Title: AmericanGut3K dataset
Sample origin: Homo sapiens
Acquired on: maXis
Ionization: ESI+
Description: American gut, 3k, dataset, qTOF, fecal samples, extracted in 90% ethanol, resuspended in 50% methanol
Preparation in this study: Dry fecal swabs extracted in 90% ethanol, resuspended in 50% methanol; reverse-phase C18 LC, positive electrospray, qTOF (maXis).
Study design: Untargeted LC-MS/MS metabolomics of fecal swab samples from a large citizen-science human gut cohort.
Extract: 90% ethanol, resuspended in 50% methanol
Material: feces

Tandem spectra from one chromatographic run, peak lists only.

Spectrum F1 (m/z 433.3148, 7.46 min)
81.070 9; 85.062 7; 132.062 8; 198.990 6; 223.195 7; 255.232 100; 255.299 6; 256.233 17; 257.234 7; 283.265 17; 283.779 5; 284.261 7; 303.112 7; 431.254 7

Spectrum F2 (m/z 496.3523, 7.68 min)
85.101 6; 89.061 13; 117.091 7; 133.087 20; 137.106 4; 141.160 4; 221.136 7; 283.263 100; 284.265 13; 285.271 4; 477.375 12; 478.375 8; 494.407 4; 494.564 28

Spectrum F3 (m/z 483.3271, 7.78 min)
480.562 3; 481.262 2; 481.352 100; 481.550 2

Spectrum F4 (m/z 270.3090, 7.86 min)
85.100 58; 121.100 79; 226.912 100

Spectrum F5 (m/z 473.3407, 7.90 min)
89.058 13; 112.119 6; 133.087 45; 171.140 27; 175.096 7; 177.108 12; 199.165 7; 227.200 10; 283.265 8; 311.295 100; 312.301 28; 325.335 8; 470.354 14; 471.332 14

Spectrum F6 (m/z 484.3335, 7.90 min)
85.103 13; 89.061 9; 181.107 7; 227.203 9; 311.205 8; 311.246 11; 311.296 100; 312.294 19; 318.248 8; 358.720 8; 481.300 9; 481.357 8; 481.557 9; 482.362 8

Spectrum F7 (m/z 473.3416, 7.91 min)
89.059 27; 131.072 7; 133.085 30; 143.111 5; 171.137 6; 177.112 14; 221.131 5; 267.267 6; 283.261 6; 311.295 100; 312.298 19; 313.300 5; 470.362 5; 471.324 6

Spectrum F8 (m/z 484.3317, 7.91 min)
85.102 6; 89.060 16; 95.081 5; 109.104 5; 111.118 4; 133.085 17; 210.121 5; 232.132 4; 267.267 7; 268.266 6; 299.232 4; 311.294 100; 312.296 24; 378.224 5

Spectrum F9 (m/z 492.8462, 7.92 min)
83.087 3; 89.061 16; 131.071 3; 133.085 21; 146.094 3; 155.101 5; 171.140 3; 177.113 12; 221.136 3; 227.197 3; 297.284 3; 311.295 100; 312.299 21; 313.303 3

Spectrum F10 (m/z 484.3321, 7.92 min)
83.087 3; 85.102 5; 89.060 10; 95.086 3; 133.086 4; 144.076 3; 188.102 3; 267.267 10; 311.295 100; 312.296 22; 313.295 3; 464.407 4; 481.350 4; 482.359 4

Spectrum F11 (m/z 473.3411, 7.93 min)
87.044 3; 89.060 18; 95.086 3; 124.082 3; 133.087 18; 134.093 4; 177.113 13; 219.122 2; 221.139 3; 267.274 3; 283.176 2; 311.296 100; 312.299 22; 313.300 3

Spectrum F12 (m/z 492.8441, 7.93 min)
85.100 4; 89.061 19; 124.081 3; 133.084 15; 146.093 4; 171.141 4; 177.111 13; 221.133 3; 267.261 4; 297.278 4; 311.294 100; 312.301 18; 397.253 3; 484.338 5

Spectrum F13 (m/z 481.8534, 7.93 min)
89.059 8; 95.089 2; 109.103 3; 111.124 2; 131.067 3; 133.086 14; 177.109 5; 221.138 2; 239.152 5; 267.270 3; 311.294 100; 312.299 18; 463.398 6; 480.301 4

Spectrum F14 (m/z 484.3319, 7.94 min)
85.102 4; 87.041 3; 89.060 8; 95.087 6; 109.102 4; 133.085 7; 144.078 4; 166.091 4; 177.109 5; 265.165 4; 267.265 10; 311.295 100; 312.297 18; 481.347 5

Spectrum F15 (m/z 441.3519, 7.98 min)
83.084 5; 87.042 5; 95.086 7; 109.103 4; 125.130 5; 179.179 5; 267.270 7; 300.228 5; 311.300 9; 330.770 5; 352.360 5; 371.002 5; 383.326 4; 441.352 100

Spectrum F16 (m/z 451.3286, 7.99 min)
89.062 17; 98.985 9; 102.067 7; 127.113 9; 133.086 27; 175.093 6; 177.113 23; 183.172 14; 221.150 8; 223.926 7; 311.194 7; 311.295 100; 312.303 23; 313.313 7

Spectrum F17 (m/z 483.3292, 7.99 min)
117.093 15; 118.093 8; 133.087 17; 166.018 10; 173.148 12; 174.159 7; 188.104 8; 311.293 72; 330.994 10; 423.281 8; 463.393 11; 480.549 8; 481.562 12; 483.333 100

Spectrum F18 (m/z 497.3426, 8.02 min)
83.046 1; 89.059 1; 139.079 2; 197.118 1; 199.127 1; 255.144 1; 261.044 1; 311.297 3; 312.294 3; 486.667 1; 493.527 1; 494.568 15; 495.567 8; 497.346 100

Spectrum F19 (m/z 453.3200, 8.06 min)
95.085 5; 98.982 8; 116.999 4; 171.141 7; 173.133 4; 199.977 5; 201.160 4; 267.175 5; 311.296 14; 311.801 5; 313.301 4; 379.381 5; 417.753 5; 453.314 100

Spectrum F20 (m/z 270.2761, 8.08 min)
83.086 62; 85.102 100; 210.915 65; 214.218 71

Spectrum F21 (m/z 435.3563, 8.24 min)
97.103 5; 98.985 86; 163.111 4; 184.849 4; 197.017 5; 199.176 4; 265.255 5; 311.246 5; 311.294 100; 312.294 50; 313.295 5; 417.361 9; 433.264 6; 433.303 7

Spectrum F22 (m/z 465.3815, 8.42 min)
89.057 100; 133.084 52; 163.107 100; 168.109 50; 171.137 60; 199.166 70; 205.141 52; 227.191 92; 255.232 67; 312.299 60; 356.197 92; 368.752 67; 368.878 58; 370.221 80

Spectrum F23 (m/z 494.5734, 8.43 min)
97.101 29; 98.984 100; 107.077 25; 117.081 23; 133.103 33; 175.111 24; 226.227 29; 270.239 31; 283.171 49; 311.286 25; 343.421 30; 422.116 27; 433.353 27; 435.344 30

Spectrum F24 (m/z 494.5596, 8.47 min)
97.106 6; 98.982 6; 109.105 3; 111.118 2; 131.072 3; 133.086 4; 171.133 2; 180.086 4; 197.186 3; 233.227 3; 270.318 3; 313.302 4; 433.320 3; 494.566 100

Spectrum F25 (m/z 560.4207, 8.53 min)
115.112 22; 117.075 4; 117.092 18; 173.150 9; 174.149 3; 175.133 28; 176.140 4; 186.798 3; 231.155 4; 233.178 7; 234.179 4; 311.294 6; 557.439 100; 558.443 36

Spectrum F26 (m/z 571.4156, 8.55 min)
81.030 6; 115.113 15; 117.090 7; 133.085 3; 173.153 16; 174.162 4; 185.136 7; 214.154 5; 227.199 6; 233.177 4; 243.170 4; 289.234 3; 347.275 4; 569.405 100

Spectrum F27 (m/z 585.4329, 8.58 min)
95.087 11; 117.091 12; 133.086 14; 149.134 12; 200.181 11; 227.202 38; 283.268 15; 311.292 12; 465.394 14; 525.420 10; 582.403 91; 582.906 54; 583.414 33; 585.434 100

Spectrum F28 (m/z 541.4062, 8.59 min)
87.043 6; 88.052 4; 112.124 4; 138.093 7; 145.083 4; 155.101 5; 255.245 5; 282.276 11; 283.265 9; 311.295 6; 538.632 4; 539.401 4; 539.559 5; 541.408 100

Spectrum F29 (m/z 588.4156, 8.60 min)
123.116 10; 199.171 10; 219.210 8; 227.202 100; 228.204 12; 233.174 8; 255.232 7; 310.312 9; 339.323 8; 345.350 10; 465.390 8; 585.432 56; 586.073 10; 586.435 24

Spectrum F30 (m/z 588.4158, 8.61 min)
87.045 15; 133.085 10; 199.134 11; 199.169 7; 210.922 5; 227.200 100; 228.205 13; 229.139 5; 229.225 5; 244.159 6; 309.277 5; 311.305 8; 585.441 24; 586.439 14

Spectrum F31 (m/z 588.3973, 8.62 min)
89.061 10; 117.091 9; 133.082 6; 177.113 7; 227.202 100; 228.207 6; 346.348 7; 360.292 5; 525.429 5; 531.366 5; 585.426 13; 585.912 5; 586.414 21; 588.389 39

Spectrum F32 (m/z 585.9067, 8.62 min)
95.084 7; 123.122 9; 177.111 6; 227.201 100; 228.204 15; 309.279 7; 465.387 6; 525.424 8; 582.400 5; 582.907 5; 583.384 5; 583.423 15; 583.906 8; 585.914 8

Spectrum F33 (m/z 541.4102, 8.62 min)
87.040 11; 123.079 8; 125.096 7; 171.139 7; 255.251 8; 256.270 9; 282.289 11; 283.265 9; 300.305 7; 311.292 7; 312.295 7; 380.446 9; 539.386 7; 541.406 100

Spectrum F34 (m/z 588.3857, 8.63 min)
95.085 6; 177.116 9; 183.177 5; 199.130 6; 199.170 13; 227.201 100; 228.202 16; 261.260 5; 309.278 6; 311.295 9; 465.398 5; 585.915 12; 586.419 9; 588.388 79

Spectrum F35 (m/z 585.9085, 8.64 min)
117.090 6; 199.136 8; 199.172 6; 227.200 100; 228.205 27; 232.138 4; 301.215 5; 311.295 5; 345.357 7; 465.395 5; 582.412 5; 583.404 11; 583.477 4; 585.905 15

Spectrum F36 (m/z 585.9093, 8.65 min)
99.080 7; 117.092 10; 119.086 5; 199.167 8; 227.199 100; 228.206 15; 283.263 7; 323.224 5; 344.342 5; 345.350 7; 403.383 6; 455.990 7; 583.433 19; 585.904 30

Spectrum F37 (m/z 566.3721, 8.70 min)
117.048 5; 117.090 5; 172.126 6; 175.130 9; 183.175 10; 227.201 39; 282.283 15; 283.266 9; 310.310 17; 411.285 6; 563.395 7; 563.899 7; 564.398 11; 566.374 100

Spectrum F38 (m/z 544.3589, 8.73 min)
101.095 7; 142.025 7; 227.201 37; 228.205 6; 255.232 9; 271.208 6; 294.260 7; 310.189 7; 311.306 7; 329.186 7; 413.322 8; 538.329 9; 542.397 8; 544.362 100

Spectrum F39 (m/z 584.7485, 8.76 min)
81.033 100; 108.090 57; 117.058 41; 117.089 43; 118.094 65; 144.104 49; 218.164 39; 226.226 44; 227.204 42; 430.252 41; 525.410 59; 526.422 64; 581.486 86; 582.883 42

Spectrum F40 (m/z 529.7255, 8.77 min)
87.046 11; 117.091 75; 146.116 11; 156.144 15; 166.127 11; 175.132 80; 188.875 14; 199.171 100; 200.174 22; 227.203 98; 228.204 22; 233.176 27; 349.269 12; 527.391 17

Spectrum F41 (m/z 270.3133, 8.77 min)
214.065 5; 268.555 3; 270.316 100

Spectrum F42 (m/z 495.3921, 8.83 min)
98.984 100; 116.999 8; 175.095 4; 195.121 6; 267.171 26; 268.178 8; 270.319 6; 285.181 5; 291.747 5; 325.265 6; 435.358 19; 436.364 14; 453.353 4; 493.291 5

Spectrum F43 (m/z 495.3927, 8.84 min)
98.984 100; 111.117 4; 116.995 7; 175.135 4; 177.110 4; 218.022 4; 267.172 25; 291.815 5; 373.383 5; 435.360 11; 436.361 8; 457.346 8; 458.343 4; 493.827 3

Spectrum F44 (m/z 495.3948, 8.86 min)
85.101 8; 98.985 100; 111.105 3; 116.995 7; 125.132 4; 171.144 4; 266.994 4; 267.174 23; 381.161 3; 435.358 23; 436.348 4; 457.341 8; 475.410 3; 493.836 3

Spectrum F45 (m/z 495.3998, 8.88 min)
87.043 6; 98.985 100; 116.996 13; 123.117 5; 164.120 5; 267.172 27; 270.322 7; 330.674 7; 390.256 6; 435.365 38; 436.361 7; 437.227 5; 457.306 5; 457.350 5

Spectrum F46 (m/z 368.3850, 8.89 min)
116.107 6; 144.137 8; 149.094 6; 191.179 6; 200.199 5; 256.265 6; 259.324 4; 348.223 5; 352.355 4; 366.288 6; 368.387 100

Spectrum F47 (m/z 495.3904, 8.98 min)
87.087 7; 98.984 100; 140.012 5; 203.137 5; 267.127 4; 267.168 27; 268.175 5; 269.296 5; 420.247 5; 435.362 22; 436.361 6; 457.339 6; 493.161 4; 493.377 6

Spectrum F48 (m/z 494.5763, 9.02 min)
85.102 3; 87.038 3; 98.984 100; 116.993 8; 151.183 3; 186.154 3; 253.171 3; 255.233 3; 267.177 22; 268.171 5; 433.323 4; 435.356 29; 436.362 7; 492.557 5

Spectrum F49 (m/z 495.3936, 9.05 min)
87.044 7; 97.981 6; 98.984 100; 116.995 5; 151.110 4; 171.137 7; 197.112 4; 267.172 23; 271.152 5; 316.876 6; 329.071 5; 435.362 40; 436.364 9; 457.343 8

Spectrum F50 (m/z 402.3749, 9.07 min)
83.087 6; 89.059 4; 107.085 5; 128.060 5; 150.091 11; 223.117 4; 225.162 3; 227.191 6; 235.150 4; 255.238 5; 384.326 4; 400.227 6; 400.305 7; 402.376 100

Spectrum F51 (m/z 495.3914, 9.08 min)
98.985 100; 116.996 3; 133.088 3; 137.135 3; 177.117 3; 203.138 4; 267.144 3; 267.175 20; 268.307 2; 419.395 3; 435.361 19; 436.362 8; 493.320 2; 493.662 4

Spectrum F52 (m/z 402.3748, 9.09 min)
85.100 7; 98.059 5; 132.074 7; 133.086 8; 150.092 13; 151.094 11; 227.201 4; 231.179 4; 306.871 6; 328.249 4; 343.148 4; 400.283 5; 400.342 4; 402.375 100

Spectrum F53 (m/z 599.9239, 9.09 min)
87.045 40; 138.101 14; 158.126 16; 175.096 23; 199.166 34; 227.199 71; 247.208 13; 255.233 88; 265.163 13; 283.310 13; 293.199 17; 355.079 13; 597.434 16; 599.925 100

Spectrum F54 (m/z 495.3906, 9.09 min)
85.103 3; 98.984 100; 121.102 3; 141.080 3; 227.198 3; 255.242 3; 267.168 16; 269.188 5; 283.181 3; 435.363 11; 467.362 5; 475.413 4; 493.350 3; 493.552 3

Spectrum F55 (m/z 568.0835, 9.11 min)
117.090 9; 175.132 8; 281.295 17; 282.280 83; 283.283 24; 299.305 20; 300.303 5; 309.326 16; 310.310 100; 311.313 29; 327.339 18; 328.336 4; 565.566 98; 566.572 43

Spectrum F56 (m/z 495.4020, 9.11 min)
87.044 5; 98.984 100; 99.121 4; 116.995 4; 193.190 3; 242.290 10; 267.111 4; 267.172 26; 268.178 5; 433.341 5; 435.357 34; 457.332 4; 493.747 4; 495.401 4

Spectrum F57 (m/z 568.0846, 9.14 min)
117.092 17; 175.135 12; 233.175 6; 281.293 19; 282.280 88; 283.284 22; 299.305 21; 309.326 7; 310.311 100; 311.314 13; 327.336 17; 328.338 5; 565.566 72; 566.569 38

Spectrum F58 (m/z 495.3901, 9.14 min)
98.984 100; 113.135 3; 116.995 6; 177.120 3; 217.110 2; 242.291 3; 267.175 13; 422.059 3; 435.293 3; 435.380 11; 436.358 6; 453.297 2; 457.344 4; 493.595 2

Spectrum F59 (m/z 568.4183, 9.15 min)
117.092 16; 175.132 10; 233.176 7; 281.296 9; 282.278 60; 283.285 14; 299.307 18; 309.330 13; 310.311 48; 311.316 16; 327.336 14; 328.340 8; 565.566 100; 566.570 54

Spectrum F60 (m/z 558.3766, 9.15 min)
124.085 100; 125.080 12; 140.115 12; 207.210 12; 221.141 12; 227.021 13; 227.203 40; 228.204 16; 255.233 13; 511.423 12; 516.336 13; 556.355 12; 556.421 12; 558.377 81
